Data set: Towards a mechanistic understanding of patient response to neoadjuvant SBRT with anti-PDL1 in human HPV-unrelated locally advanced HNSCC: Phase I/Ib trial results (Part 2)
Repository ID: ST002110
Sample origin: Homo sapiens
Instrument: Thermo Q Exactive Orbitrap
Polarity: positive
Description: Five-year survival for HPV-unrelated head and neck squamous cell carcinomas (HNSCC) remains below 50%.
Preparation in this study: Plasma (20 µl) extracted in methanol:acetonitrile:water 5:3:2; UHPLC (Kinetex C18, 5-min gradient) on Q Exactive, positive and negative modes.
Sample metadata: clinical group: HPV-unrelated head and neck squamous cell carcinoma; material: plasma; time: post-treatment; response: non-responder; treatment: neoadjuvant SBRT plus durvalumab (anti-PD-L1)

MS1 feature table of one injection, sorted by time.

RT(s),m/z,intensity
65,181.026,7.4e4
65,349.007,5.3e4
65,199.001,3.8e4
65,156.981,3.4e4
65,234.956,3.2e4
65,203.994,3.2e4
65,124.039,2.9e4
65,303.920,2.5e4
65,114.971,2.4e4
65,218.138,1.4e5
65,85.078,3.4e4
65,219.976,2.9e4
65,97.040,2.8e4
65,127.087,2.6e4
65,138.480,2.5e4
65,70.013,2.2e4
65,324.945,2.1e4
65,189.980,2.0e4
66,131.534,3.3e5
66,132.035,3.3e4
66,172.018,2.1e4
66,82.537,1.4e5
66,121.966,4.4e4
66,95.044,2.8e4
66,241.216,2.2e4
67,83.536,2.1e4
67,169.997,2.7e4
67,79.042,4.0e5
67,266.122,1.2e5
67,88.023,3.3e4
67,116.053,2.7e4
68,225.075,2.7e4
68,182.962,6.3e4
68,503.890,5.9e4
68,133.930,5.6e4
68,223.080,4.5e4
68,232.980,3.4e4
68,155.991,2.6e4
68,201.976,2.4e4
68,158.972,2.3e4
68,134.928,6.0e4
68,127.972,4.0e4
68,195.138,2.5e4
68,232.953,2.2e4
69,144.138,9.4e4
69,145.134,9.1e4
69,158.117,5.2e4
69,139.087,3.2e4
69,757.728,2.4e4
69,347.012,2.3e4
70,162.149,7.7e4
70,251.074,4.4e4
70,173.081,2.6e4
70,127.123,5.5e4
70,99.014,4.6e4
70,208.191,3.9e4
70,126.091,2.6e4
71,254.067,2.9e4
71,222.080,5.8e4
71,220.050,2.3e4
71,227.200,2.2e4
72,141.959,4.1e5
72,104.107,3.3e5
72,102.034,3.2e5
72,172.956,2.9e5
72,167.013,2.8e5
72,87.092,2.5e5
72,201.008,1.8e5
72,143.959,1.5e5
72,486.864,1.1e5
72,242.034,8.1e4
72,174.953,6.8e4
72,180.990,6.0e4
72,151.941,5.9e4
72,128.118,5.8e4
72,131.930,5.1e4
72,141.102,4.8e4
72,155.974,4.7e4
72,250.075,4.4e4
72,334.911,3.6e4
72,176.128,3.4e4
72,158.972,3.4e4
72,118.978,3.3e4
72,193.989,2.9e4
72,234.956,2.5e4
72,115.095,2.4e4
72,86.084,2.4e4
72,174.112,2.3e4
72,252.071,4.1e5
72,199.029,1.1e5
72,143.997,8.0e4
72,187.126,4.3e4
72,266.086,4.3e4
72,166.991,3.8e4
72,331.915,3.4e4
72,101.011,3.0e4
72,130.123,2.9e4
72,99.092,2.7e4
72,183.029,2.7e4
72,168.123,2.7e4
72,146.081,2.6e4
72,77.999,2.5e4
72,346.009,1.9e5
72,229.055,7.0e4
72,142.984,3.5e4
72,142.987,3.5e4
72,219.976,2.8e4
72,155.070,2.4e4
72,138.980,2.2e4
73,181.033,4.2e4
73,157.097,2.2e4
74,98.014,1.0e5
74,112.520,8.7e4
74,101.509,6.8e4
74,208.039,2.8e4
74,154.967,1.1e5
74,253.074,3.8e4
74,115.954,3.2e4
74,133.097,2.9e4
74,156.997,2.4e4
74,371.020,2.3e4
74,195.138,2.1e4
74,174.957,4.2e5
74,216.981,4.0e5
74,126.972,3.5e5
74,200.972,3.3e5
74,130.008,2.6e5
74,181.014,2.2e5
74,120.024,2.0e5
74,125.986,1.9e5
74,177.952,1.9e5
74,151.035,1.6e5
74,176.953,1.6e5
74,210.024,1.6e5
74,132.957,1.3e5
74,324.216,1.1e5
74,186.987,1.1e5
74,217.979,1.0e5
74,181.988,9.6e4
74,228.007,8.8e4
74,98.071,7.8e4
74,178.949,7.4e4
74,189.959,7.2e4
74,163.965,5.5e4
74,124.956,4.9e4
74,381.985,3.8e4
74,111.055,3.7e4
74,171.959,3.6e4
74,199.999,3.2e4
74,94.545,3.1e4
74,172.018,2.6e4
74,209.153,2.5e4
74,96.515,2.5e4
75,158.003,4.5e5
75,223.988,2.8e5
75,226.012,1.7e5
75,227.010,1.7e5
75,215.983,1.6e5
75,148.018,1.4e5
75,171.034,9.6e4
75,110.522,8.4e4
75,213.983,8.1e4
75,188.978,7.0e4
75,140.951,6.9e4
75,145.954,6.1e4
75,99.014,5.3e4
75,180.034,5.1e4
75,198.017,4.2e4
75,127.967,3.5e4
75,747.699,3.4e4
75,184.026,3.2e4
75,203.994,3.1e4
75,181.122,3.1e4
75,204.989,2.8e4
75,132.035,3.5e4
75,137.096,2.4e4
76,99.014,6.2e4
76,111.968,5.1e4
76,149.988,2.0e4
76,100.039,5.9e4
76,185.153,2.3e4
76,224.011,6.4e4
76,205.045,3.0e4
76,645.817,2.4e4
76,254.113,2.3e4
77,112.520,7.4e4
77,577.927,3.5e4
77,97.040,2.8e4
77,117.066,4.8e4
77,118.050,3.3e4
77,101.011,3.2e4
77,533.937,3.0e5
77,116.972,1.6e5
77,103.086,6.3e4
77,193.965,5.7e4
77,70.029,5.3e4
77,111.092,4.8e4
77,149.940,4.6e4
77,384.965,4.2e4
77,122.060,3.5e4
77,195.087,2.4e4
78,162.967,3.8e5
78,117.970,1.3e5
78,94.065,2.4e4
78,171.993,3.5e5
78,75.055,2.1e5
78,99.531,1.4e5
78,119.081,5.6e4
78,128.019,4.0e4
79,131.974,1.8e5
79,161.969,1.3e5
79,408.041,6.0e4
79,534.941,5.9e4
79,126.055,3.0e4
79,142.097,3.0e4
79,347.012,2.6e4
79,133.975,9.7e4
79,88.023,3.0e4
79,159.969,1.7e5
79,189.997,2.5e4
80,108.517,2.4e5
80,131.081,1.3e5
80,88.039,9.8e4
80,125.964,4.0e4
80,152.002,3.4e4
80,645.817,2.7e4
80,153.001,3.1e4
81,99.044,9.8e4
81,130.982,2.4e4
81,134.972,2.8e5
81,190.993,2.4e5
81,190.979,2.4e5
81,109.515,9.5e4
81,151.950,6.3e4
81,99.014,6.1e4
81,153.948,5.5e4
81,167.963,4.4e4
81,180.950,4.2e4
81,182.947,3.5e4
81,196.993,3.3e4
81,99.092,2.7e4
81,127.087,2.7e4
81,213.185,2.1e4
82,162.998,3.2e5
82,192.976,1.4e5
82,749.697,3.9e4
82,186.956,2.2e5
82,167.977,1.4e5
82,149.953,1.4e5
82,176.972,1.2e5
82,227.982,1.0e5
82,176.013,9.9e4
82,140.962,5.5e4
82,99.013,5.2e4
82,161.003,4.1e4
82,195.087,3.3e4
82,98.955,3.0e4
82,203.994,2.7e4
82,76.076,2.6e4
82,159.084,2.6e4
82,103.054,2.4e4
82,121.971,2.4e4
82,183.138,2.3e4
82,108.067,2.2e4
82,116.966,5.9e4
82,171.138,2.4e4
83,119.957,3.5e4
83,163.998,3.5e4
83,204.967,2.7e4
83,162.002,3.5e4
83,519.884,2.9e4
83,750.694,2.8e4
83,115.039,2.4e4
84,138.986,1.7e5
84,130.966,1.4e5
84,141.979,1.2e5
84,148.977,1.1e5
84,88.503,5.9e4
84,658.739,3.7e4
84,151.075,3.4e4
84,164.995,2.7e4
84,85.028,2.5e4
84,135.117,2.4e4
84,380.010,3.8e5
84,362.983,1.7e5
84,504.899,7.4e4
84,99.055,6.9e4
84,537.897,6.6e4
84,156.966,4.3e4
84,207.016,4.0e4
84,189.980,2.8e4
84,83.085,2.5e4
84,235.071,2.2e5
84,126.102,1.0e5
84,194.975,9.3e4
84,109.522,8.4e4
84,100.087,5.4e4
84,125.529,3.6e4
84,375.954,3.5e4
84,197.992,3.4e4
84,91.050,2.8e4
84,216.019,2.7e4
85,140.982,1.1e5
85,109.022,6.1e4
85,114.971,4.1e4
85,102.066,4.1e4
85,101.011,2.6e4
85,97.065,2.6e4
85,103.050,1.1e5
85,698.730,4.5e4
85,125.060,2.6e4
86,748.698,7.9e4
86,236.039,6.6e4
86,110.522,5.8e4
86,208.045,5.4e4
86,507.911,5.4e4
86,707.669,4.9e4
86,776.726,4.8e4
86,136.062,4.2e4
86,155.070,3.0e4
86,235.169,3.0e4
86,157.122,2.9e4
86,213.185,2.5e4
86,195.138,2.3e4
86,169.997,2.3e4
86,672.830,1.9e4
86,123.080,3.3e4
86,773.715,2.9e4
86,188.998,2.8e4
87,112.519,6.3e4
87,157.097,2.4e4
88,117.102,5.7e4
88,194.096,3.9e4
88,364.370,2.8e4
88,152.071,2.8e4
89,104.107,2.7e5
89,111.039,1.1e5
89,144.138,8.2e4
89,145.133,6.7e4
89,159.113,3.8e4
89,141.102,3.7e4
89,85.028,3.2e4
89,163.075,3.2e4
89,645.816,3.1e4
89,183.029,3.0e4
89,127.112,2.7e4
89,125.107,1.8e5
89,236.074,9.5e4
89,148.097,5.8e4
89,694.714,4.3e4
89,118.065,4.1e4
89,211.131,3.0e4
89,349.017,3.0e4
89,266.086,2.4e4
89,228.232,3.3e4
89,376.379,3.3e4
89,151.075,2.5e4
89,219.019,2.5e4
89,142.984,2.1e4
90,229.055,6.2e4
90,712.723,4.5e4
90,753.746,4.3e4
90,125.529,3.0e4
90,135.117,2.7e4
90,255.231,6.9e4
90,113.060,5.7e4
90,127.123,4.3e4
90,554.798,4.2e4
90,184.026,3.2e4
90,157.994,2.8e4
90,369.351,4.1e4
90,727.707,4.1e4
90,682.752,2.9e4
90,111.044,2.8e4
90,750.749,2.6e4
91,674.757,6.5e4
91,541.863,5.6e4
91,209.092,5.4e4
91,122.547,4.1e4
91,99.080,3.9e4
91,359.369,3.8e4
91,78.999,3.4e4
91,726.722,2.6e4
91,114.971,2.6e4
91,205.045,2.3e4
91,716.700,2.3e5
91,539.868,1.4e5
91,714.701,1.4e5
91,758.728,7.0e4
91,731.855,4.7e4
91,585.817,4.7e4
91,641.737,4.0e4
91,101.011,3.2e4
91,710.730,2.5e4
91,637.762,2.5e5
91,780.857,1.2e5
91,674.808,1.2e5
91,759.696,7.6e4
91,162.149,7.0e4
91,85.065,5.7e4
